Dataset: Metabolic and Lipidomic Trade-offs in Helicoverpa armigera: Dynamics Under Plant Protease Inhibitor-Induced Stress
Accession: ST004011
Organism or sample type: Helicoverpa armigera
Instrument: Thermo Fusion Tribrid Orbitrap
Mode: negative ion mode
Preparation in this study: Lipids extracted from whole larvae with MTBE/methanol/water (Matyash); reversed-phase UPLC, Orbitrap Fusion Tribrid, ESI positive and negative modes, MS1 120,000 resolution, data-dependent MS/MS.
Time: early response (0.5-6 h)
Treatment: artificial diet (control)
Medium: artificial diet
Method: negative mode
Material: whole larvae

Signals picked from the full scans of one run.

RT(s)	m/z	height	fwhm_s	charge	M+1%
678	796.5166	6.1e4	16	-	-
678	852.5790	6.0e4	18	1	48
678	674.4885	2.4e4	27	1	26
678	753.5161	2.1e4	16	-	-
678	582.5213	1.3e4	9	-	-
680	886.5384	4.4e4	18	1	65
680	764.5472	1.7e4	16	-	-
680	833.5891	1.3e4	23	-	-
682	800.5943	7.9e4	14	1	42
682	675.5479	5.6e4	13	1	35
682	755.5453	5.3e4	13	1	30
682	775.5505	3.3e4	18	-	-
682	779.5975	1.4e4	13	-	-
682	856.5777	1.4e4	18	-	-
682	766.5050	1.3e4	13	-	-
682	835.5365	1.2e4	18	-	-
682	771.5305	1.2e4	20	1	50
682	851.4881	1.1e4	16	-	-
682	736.5312	1.0e4	14	-	-
682	767.4857	9.2e3	13	-	-
683	570.5126	8.9e4	14	1	39
683	581.5173	5.8e4	20	-	-
683	690.5102	4.2e4	11	1	38
683	889.5851	4.1e4	20	1	58
683	1032.5414	3.9e4	14	1	56
683	821.5553	3.6e4	18	-	-
683	922.5814	3.5e4	16	1	58
683	845.5690	3.3e4	27	1	48
683	797.5219	2.6e4	16	-	-
683	874.5818	2.1e4	14	1	38
683	1006.5256	2.0e4	11	1	40
683	931.5534	1.7e4	21	-	-
683	822.5314	1.6e4	14	-	-
683	954.5260	1.6e4	14	-	-
683	944.4890	1.2e4	14	-	-
683	1100.5295	1.0e4	13	-	-
685	700.5321	5.9e4	13	-	-
685	858.5480	2.8e4	14	1	28
685	395.3907	1.9e4	11	-	-
685	765.5510	1.2e4	27	-	-
